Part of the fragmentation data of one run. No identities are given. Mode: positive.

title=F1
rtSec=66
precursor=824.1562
	170.0905   5
	203.0634   5
	203.1427   48
	204.1272   7
	379.0587   5
	385.2221   7
	519.2726   7
	539.7529   6
	550.2432   5
	575.1498   5
	621.8762   7
	621.9896   57
	622.0464   100
	622.1236   5
	622.9893   7
	623.0643   8
	623.9856   8
	633.1113   6
	644.0483   8
END

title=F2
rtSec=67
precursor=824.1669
	132.0935   9
	203.1376   18
	204.1458   4
	622.0305   100
	623.0254   15
	624.0546   4
END

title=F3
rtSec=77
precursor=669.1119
	97.0304   6
	112.0489   27
	136.0641   22
	214.0899   6
	420.0945   12
	423.0971   5
	507.0749   8
	564.2553   6
	622.0242   100
	623.0176   12
END

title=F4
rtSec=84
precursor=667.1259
	112.0476   21
	126.0549   7
	136.0621   8
	152.0421   6
	157.0598   7
	166.0714   5
	208.0300   6
	219.0802   6
	226.0613   5
	234.1075   7
	249.1104   6
	348.0739   7
	375.2246   7
	450.1706   5
	475.9836   6
	525.4396   7
	621.9455   10
	622.0284   100
	623.0156   11
END

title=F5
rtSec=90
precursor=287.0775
	95.0209   5
	97.0259   6
	112.0487   68
	113.0719   4
	136.0613   100
	137.0679   15
	141.1090   5
	143.1169   4
	155.1201   4
	156.0755   5
	195.0819   6
	219.0174   4
END

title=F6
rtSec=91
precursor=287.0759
	95.0228   5
	110.0734   5
	112.0511   68
	113.0578   6
	136.0389   10
	136.0632   100
	137.0633   13
END

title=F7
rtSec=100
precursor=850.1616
	86.0984   6
	112.0522   5
	184.0544   6
	223.1393   5
	229.1569   100
	230.1615   22
	231.1672   15
	458.3100   6
	519.2192   5
	568.1821   6
	622.0423   8
	623.0562   5
	648.4968   6
END

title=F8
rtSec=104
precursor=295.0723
	97.0252   18
	112.0514   36
	113.0530   8
	135.0320   32
	152.0560   100
	153.0383   9
END

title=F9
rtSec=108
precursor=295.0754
	95.0271   5
	97.0288   12
	110.0356   5
	112.0515   69
	135.0310   30
	152.0558   100
	153.0385   12
	153.0618   8
END

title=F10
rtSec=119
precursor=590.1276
	97.0269   26
	112.0550   9
	114.0352   7
	135.0292   13
	136.0644   20
	152.0571   100
	153.0121   6
	153.0424   7
	153.0652   9
	172.0491   6
	182.0567   7
	187.1062   7
	194.9992   6
	229.1271   6
	289.0052   6
	309.0431   6
	313.1492   6
	314.1739   7
	330.0462   5
	358.1568   6
	362.0087   5
	414.0346   6
	445.1450   6
	587.8066   6
END

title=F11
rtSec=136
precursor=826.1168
	146.0615   5
	188.0711   65
	189.0741   14
	205.0970   24
	206.0961   4
	622.0323   100
	623.0380   12
END

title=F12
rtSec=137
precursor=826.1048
	188.0653   49
	189.0686   9
	205.0951   22
	622.0155   100
	623.0133   16
END

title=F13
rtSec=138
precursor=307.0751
	84.0396   5
	86.0931   7
	97.0223   6
	98.9853   9
	102.0514   6
	106.0574   5
	109.0475   6
	110.0376   6
	110.0650   9
	129.0990   10
	130.1148   6
	135.0186   14
	135.0326   15
	136.0634   100
	137.0368   7
	137.0656   14
	144.0611   5
	144.0823   8
	150.0946   5
	152.0589   69
	153.0404   9
	154.0559   6
	158.0240   12
	168.1033   5
	176.0684   5
	182.0746   5
	185.1057   5
	186.0003   5
	192.0254   6
	199.1076   7
	224.1330   6
	228.1554   5
	230.1317   5
	242.0636   5
	253.1730   5
	292.0356   5
END

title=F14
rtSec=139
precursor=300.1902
	85.0210   5
	92.0213   5
	94.0455   5
	97.0224   5
	98.0329   4
	102.0197   4
	102.0525   8
	102.0895   5
	110.0340   5
	129.1030   5
	136.0606   100
	137.0442   14
	137.0732   5
	144.0018   5
	148.0661   5
	153.0981   5
	156.0733   9
	165.0941   6
	170.0867   4
	178.1228   4
	187.1072   51
	188.1092   14
	194.1171   4
	197.9935   4
	208.0380   5
	209.0791   4
	214.1258   4
	266.1737   5
	267.1134   4
	267.2072   4
	268.1165   5
END

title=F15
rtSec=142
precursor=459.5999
	97.0279   15
	112.0503   100
	113.0520   6
	132.0779   5
	136.0616   78
	137.0658   6
	152.0561   84
	153.0520   8
	161.0986   5
	171.1187   5
	172.0732   6
	176.9969   5
	188.0758   5
	199.0717   5
	201.0853   5
	211.0967   5
	211.1500   5
	215.1414   13
	217.1176   14
	226.0858   5
	229.1186   6
	232.0768   5
	243.1313   5
	245.1134   17
	248.0750   8
	257.1199   6
	258.1053   6
	259.0934   6
	261.1421   5
	267.1341   5
	272.1636   5
	291.0207   6
	297.1996   6
	330.1341   5
	348.0686   33
	444.0915   7
END

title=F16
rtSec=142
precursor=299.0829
	97.0341   6
	136.0615   100
	137.0486   11
	156.0746   8
	157.0854   6
	169.1001   4
	187.1104   31
END

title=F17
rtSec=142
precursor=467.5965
	88.0034   4
	97.0279   31
	98.0274   5
	112.0519   27
	136.0551   6
	152.0565   100
	153.0371   5
	153.0619   25
	181.0652   5
	188.0699   13
	189.0863   7
	189.1123   6
	193.0271   4
	199.0719   4
	205.0974   5
	213.1555   4
	215.1581   4
	217.0874   6
	221.1288   5
	234.1400   6
	238.1099   4
	244.1325   5
	248.0809   7
	261.1468   6
	290.0965   7
	293.0106   4
	324.0635   6
	389.1580   5
	390.1831   6
END

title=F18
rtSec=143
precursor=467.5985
	97.0303   13
	112.0505   51
	152.0564   100
	153.0585   9
	154.0610   5
	189.0871   6
	248.0733   5
END

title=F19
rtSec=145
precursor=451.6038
	97.0293   8
	112.0511   42
	113.0533   4
	136.0621   100
	137.0536   6
	137.0686   5
	226.0804   4
	330.0640   7
	330.2148   9
	348.0746   15
	444.0950   4
END

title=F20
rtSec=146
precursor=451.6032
	97.0282   7
	112.0512   63
	136.0616   100
	137.0636   10
	330.0639   12
	348.0734   12
END

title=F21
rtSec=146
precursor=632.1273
	112.0524   17
	119.0461   6
	135.0274   9
	136.0662   43
	150.0810   9
	152.0575   100
	153.0518   11
	166.0746   9
	174.0544   6
	226.0799   11
	227.1018   11
	243.1131   6
	244.0901   7
	309.0545   6
	313.0223   6
	330.0508   18
	341.1689   7
	346.0439   7
	348.0713   13
	353.1668   6
	363.1522   6
	369.1500   11
	370.2138   6
	388.1859   9
	403.2044   6
	410.0302   7
	428.0472   9
	444.1180   14
	445.0888   9
	457.2388   6
	510.2185   6
	542.0811   11
	556.6215   8
	575.1187   6
	629.3322   8
	630.2872   6
END

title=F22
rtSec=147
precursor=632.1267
	97.0232   12
	110.0701   5
	112.0510   28
	136.0579   43
	137.0708   7
	141.0683   5
	150.0777   9
	152.0574   100
	153.0189   5
	153.0542   11
	156.0832   5
	166.0669   5
	174.0958   5
	191.1073   5
	217.0731   5
	217.1153   5
	231.0362   5
	232.0815   5
	248.0766   5
	324.0690   9
	330.0706   17
	346.0599   5
	348.0736   8
	371.2195   6
	413.2045   7
	428.0246   5
	444.0981   7
	468.1132   5
	488.2393   7
	542.0532   5
	556.1389   6
	629.2673   6
	629.3163   7
	630.3313   11
	630.3776   5
	632.1360   5
END

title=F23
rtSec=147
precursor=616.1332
	110.0695   4
	112.0488   31
	136.0607   100
	137.0601   12
	152.0558   14
	155.0824   4
	205.0874   7
	226.0799   6
	232.0783   8
	244.1624   7
	248.1340   4
	250.1026   9
	266.0779   5
	284.1263   4
	300.1263   7
	312.0519   15
	319.1562   4
	330.0566   34
	331.0572   4
	348.0898   6
	355.1901   4
	356.1363   4
	372.1830   5
	416.2075   7
	444.0696   6
	461.9940   4
	462.1032   9
	498.2725   6
	524.0473   9
	542.0797   5
END

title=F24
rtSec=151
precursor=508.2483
	86.0986   14
	97.0298   6
	110.0686   30
	112.0820   7
	125.1049   8
	129.0965   8
	132.0692   7
	136.0621   6
	138.0547   7
	144.0737   7
	145.0501   6
	147.1068   6
	152.0573   8
	156.0706   100
	157.0764   8
	165.0603   6
	167.0444   5
	173.0831   10
	173.1253   8
	186.1114   6
	189.0373   6
	189.0912   8
	190.0836   6
	193.0915   7
	197.1254   8
	200.1377   6
	230.1433   6
	238.0944   6
	242.1125   7
	244.1529   9
	250.1223   6
	265.1279   6
	269.1623   6
	327.1224   8
	427.9785   7
	508.2475   15
END

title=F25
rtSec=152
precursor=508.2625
	84.0820   12
	97.0287   7
	110.0677   35
	129.0942   15
	130.0474   9
	136.0584   9
	145.0318   7
	152.0533   14
	152.0697   13
	153.0677   7
	156.0718   100
	173.1227   9
	183.0642   9
	185.0943   7
	212.0853   7
	217.0768   8
	229.0975   11
	235.0933   8
	237.0832   8
	244.1148   7
	249.1232   7
	251.1300   8
	269.1601   11
	269.1848   14
	272.1317   8
	279.1120   11
	279.1343   18
	325.1710   8
	325.2014   8
	338.0993   8
	389.1882   8
	390.1567   8
	462.2083   9
	462.2418   9
	490.2202   9
	508.2560   78
END

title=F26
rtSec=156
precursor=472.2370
	84.0398   9
	86.0976   12
	110.0727   25
	114.0564   10
	115.0803   8
	116.0760   13
	127.0879   20
	129.0717   8
	129.1002   16
	130.0506   14
	136.0633   16
	143.1188   31
	148.0849   8
	152.0683   9
	155.0810   100
	159.1010   9
	166.0660   9
	169.0939   11
	169.1324   8
	173.0934   26
	185.1245   10
	187.0933   9
	187.1426   10
	189.1320   9
	195.1106   11
	199.0709   8
	199.1105   16
	200.0985   9
	201.1210   18
	205.0816   11
	211.1365   9
	223.1046   8
	240.1747   12
	269.1281   8
	339.2120   8
	353.1815   8
END

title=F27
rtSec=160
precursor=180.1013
	77.0374   8
	91.0530   11
	92.0452   4
	92.0618   7
	93.0538   5
	102.0458   5
	103.0533   100
	104.0609   6
	119.0743   7
	120.0752   30
	121.0665   6
END

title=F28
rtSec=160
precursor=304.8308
	84.0828   13
	86.0968   10
	93.0476   5
	102.0431   6
	102.0637   13
	110.0710   100
	111.0707   6
	116.0685   7
	124.0378   10
	129.1036   29
	130.0881   17
	131.0875   6
	142.1225   6
	147.1109   12
	148.0480   5
	156.0789   12
	159.0786   11
	164.1240   6
	166.0582   18
	167.0449   7
	178.1359   7
	181.1005   5
	195.1202   5
	209.1383   32
	210.1398   6
	217.0755   6
	220.1072   22
	223.1507   20
	224.1019   5
	225.0924   5
	237.1324   29
	242.1037   7
	251.1499   17
	258.1436   19
	259.1512   5
	290.1482   5
END

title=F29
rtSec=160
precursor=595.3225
	86.0988   8
	101.0733   8
	129.1021   9
	147.1133   8
	156.0773   9
	171.1116   10
	173.0902   12
	175.0707   9
	185.1215   9
	185.1650   100
	186.1682   17
	187.1072   22
	189.0921   10
	202.0862   9
	205.1007   12
	213.1589   42
	216.1355   8
	218.1144   11
	229.0984   9
	244.0905   10
	244.1369   9
	257.1173   9
	258.1097   8
	274.1059   11
	302.1293   8
	303.1204   8
	329.2395   9
	330.1270   8
	372.1555   14
	379.1255   7
	401.1490   8
	461.2823   9
	523.2539   8
	592.3740   9
	593.2714   13
	595.3176   19
END

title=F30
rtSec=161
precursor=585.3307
	86.0976   7
	120.0850   8
	127.0891   7
	157.1089   10
	184.0842   9
	185.0601   9
	185.0928   21
	186.0993   10
	187.1134   11
	196.1365   12
	197.1341   10
	199.1072   8
	208.1012   11
	211.1568   27
	212.1030   8
	215.1381   11
	226.1288   8
	226.1523   8
	241.1524   8
	269.1080   7
	282.1933   12
	299.2243   22
	325.1589   7
	341.1662   7
	344.2027   10
	354.1740   20
	355.1701   11
	358.1983   7
	371.2054   100
	372.2118   27
	414.1638   8
	469.2393   7
	480.2072   9
	486.2604   18
	558.0264   7
	568.2926   11
END

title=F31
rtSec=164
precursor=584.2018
	84.0825   10
	110.0732   16
	130.0283   10
	141.1033   13
	142.0864   14
	147.0595   95
	148.0618   12
	149.0769   38
	155.0821   15
	177.0315   35
	181.0578   19
	185.0678   11
	199.0762   14
	205.0510   10
	209.0003   16
	209.0338   10
	226.1296   10
	231.0475   65
	244.1248   15
	254.0655   15
	257.0584   10
	261.1270   12
	268.0881   13
	288.0576   12
	293.1022   17
	296.0761   21
	308.0787   10
	325.1026   100
	325.1703   17
	326.1118   30
	379.1349   16
	437.1231   10
	437.1753   16
	454.0862   12
	454.1608   26
	566.1251   10
END

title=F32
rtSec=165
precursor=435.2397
	102.0562   6
	129.1033   18
	140.0718   16
	141.0688   6
	141.1021   11
	155.0791   8
	156.0732   6
	159.0724   8
	159.1133   6
	168.0644   10
	169.0934   11
	183.0819   6
	183.1501   16
	185.0901   12
	186.0841   6
	187.0694   8
	187.1046   21
	187.1418   7
	201.1172   7
	203.1032   100
	211.1411   13
	217.0902   6
	226.1483   7
	231.0986   46
	232.0952   11
	235.1179   6
	244.1677   23
	249.1178   6
	296.1604   6
	313.1803   6
	325.1899   27
	326.1797   6
	341.1917   8
	358.2093   18
	379.1993   6
	396.2184   16
END

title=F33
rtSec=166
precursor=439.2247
	110.0715   46
	116.0685   10
	129.1011   14
	136.0796   12
	143.1180   57
	156.0752   11
	159.0809   8
	169.1353   12
	171.1138   22
	173.0972   7
	187.0680   7
	187.1074   16
	199.1097   15
	203.1027   14
	212.1046   6
	215.1375   100
	217.1113   6
	221.1061   19
	227.0996   20
	239.1121   15
	240.1137   7
	244.1620   9
	245.0752   6
	249.0951   8
	253.1229   7
	267.1120   22
	313.1872   7
	352.1953   10
	354.1746   10
	356.1448   23
	368.1607   7
	373.1781   6
	378.1378   16
	396.1456   22
	397.1475   9
	424.1472   19
END

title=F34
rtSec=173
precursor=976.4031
	231.1006   5
	310.1363   5
	328.1615   7
	346.1295   15
	443.1765   10
	445.1865   10
	514.2179   9
	532.1284   6
	532.2301   100
	533.2324   28
	534.2206   7
	772.3411   7
	773.3526   5
END

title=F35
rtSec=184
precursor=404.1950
	85.0279   12
	86.0975   28
	110.0717   49
	112.0881   12
	115.0501   11
	116.0751   20
	120.0775   11
	129.1073   19
	130.0611   18
	132.0828   22
	136.0674   11
	140.0854   11
	143.1151   11
	144.0501   9
	144.0840   38
	152.0716   16
	155.0816   12
	157.1363   9
	158.1070   9
	159.0940   100
	160.0913   14
	161.0828   10
	164.1110   9
	170.0605   17
	173.1290   14
	187.0707   9
	203.0858   15
	204.1347   9
	207.1221   9
	212.1109   10
	222.1267   12
	227.1126   17
	245.0704   14
	245.0952   30
	253.1713   10
	272.1087   9
END

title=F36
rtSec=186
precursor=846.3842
	201.0924   18
	244.0901   22
	245.0772   56
	258.1061   18
	315.1276   62
	326.1290   15
	343.1619   25
	344.1492   33
	345.1581   15
	371.1852   17
	400.2018   27
	401.1569   36
	414.2081   20
	428.1536   15
	428.2152   58
	429.2146   17
	430.1784   16
	446.2258   18
	458.1806   23
	503.2462   25
	587.2093   32
	587.2479   56
	588.2429   26
	630.2480   15
	630.2913   21
	640.2808   19
	658.2748   100
	659.2402   16
	659.2836   32
	743.3705   28
	753.3450   16
	771.3169   27
	771.3624   59
	772.3328   16
	772.3947   27
	846.3903   57
END

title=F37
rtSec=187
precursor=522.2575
	110.0624   5
	113.0720   5
	116.0672   4
	120.0828   44
	121.0843   11
	126.0544   6
	129.0638   8
	129.1038   12
	131.0837   6
	136.0750   12
	141.0463   5
	141.0671   10
	147.0745   6
	150.0610   8
	157.0776   4
	158.0560   4
	159.0754   7
	173.1181   5
	197.1320   5
	198.1130   4
	199.1042   8
	200.1032   5
	200.1497   5
	212.1013   5
	215.1435   5
	217.1147   100
	218.1160   12
	226.1633   6
	242.1307   5
	245.1295   8
	264.1050   5
	268.0762   4
	288.1491   4
	297.1152   5
	364.1928   7
	365.1982   6
END

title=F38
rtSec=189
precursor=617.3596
	86.0972   87
	110.0711   55
	115.0785   39
	116.0705   50
	129.0943   96
	136.0744   48
	156.0671   35
	157.0924   45
	173.1317   50
	183.1452   43
	187.1412   42
	189.0777   38
	215.1330   37
	225.1178   48
	227.1164   52
	230.1143   46
	231.0875   39
	237.1301   35
	243.1466   49
	244.1325   51
	245.1179   35
	253.1660   100
	254.1425   39
	258.1039   53
	258.1273   43
	286.1521   38
	357.2318   40
	358.1720   38
	371.2515   57
	382.2065   43
	399.2320   61
	399.2704   45
	417.2614   35
	516.3384   43
	540.0002   67
	540.0385   46
END

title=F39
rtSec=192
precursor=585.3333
	110.0708   10
	112.0874   11
	120.0755   8
	129.1006   10
	141.1034   7
	156.0738   8
	157.1059   8
	169.1316   10
	171.1100   12
	185.0908   24
	185.1637   8
	187.1076   11
	197.1272   12
	201.1196   12
	203.0970   16
	211.1534   35
	213.1569   7
	215.1394   18
	221.0791   11
	226.1162   14
	228.1758   10
	229.1551   12
	239.1484   8
	256.1727   8
	273.2015   12
	282.1836   12
	299.2170   27
	312.1494   7
	318.1270   33
	354.1781   24
	357.1663   8
	371.1999   100
	372.2063   25
	486.2559   8
	568.3085   9
	585.3277   58
END

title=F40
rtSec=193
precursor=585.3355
	112.0892   10
	120.0770   13
	141.1061   9
	155.0843   11
	157.1038   19
	169.0993   8
	171.1158   13
	182.1274   17
	183.1135   18
	185.0906   23
	188.1168   9
	197.1322   16
	200.1417   15
	201.1246   12
	211.1532   23
	213.0934   9
	215.1397   38
	221.0778   15
	227.1042   9
	228.1346   16
	228.1893   9
	229.1556   19
	256.1773   11
	272.1655   9
	282.1954   12
	286.1427   8
	299.2265   15
	318.1316   59
	339.1768   9
	354.1753   16
	355.1794   9
	371.2070   100
	372.2059   24
	486.2664   20
	568.3074   20
	585.3391   77
END

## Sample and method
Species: Mus musculus
MS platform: maXis
Sample: health: healthy; material: stomach; method: C18 reverse phase, ESI positive, maXis Impact HD; extract: methanol-water (7:3); treatment: gavage of Tyrosocholic acid; background: antibiotic treated (ampicillin, vancomycin, neomycin, metronidazole)
Study: Antibiotic Mice All Tissue
Accession: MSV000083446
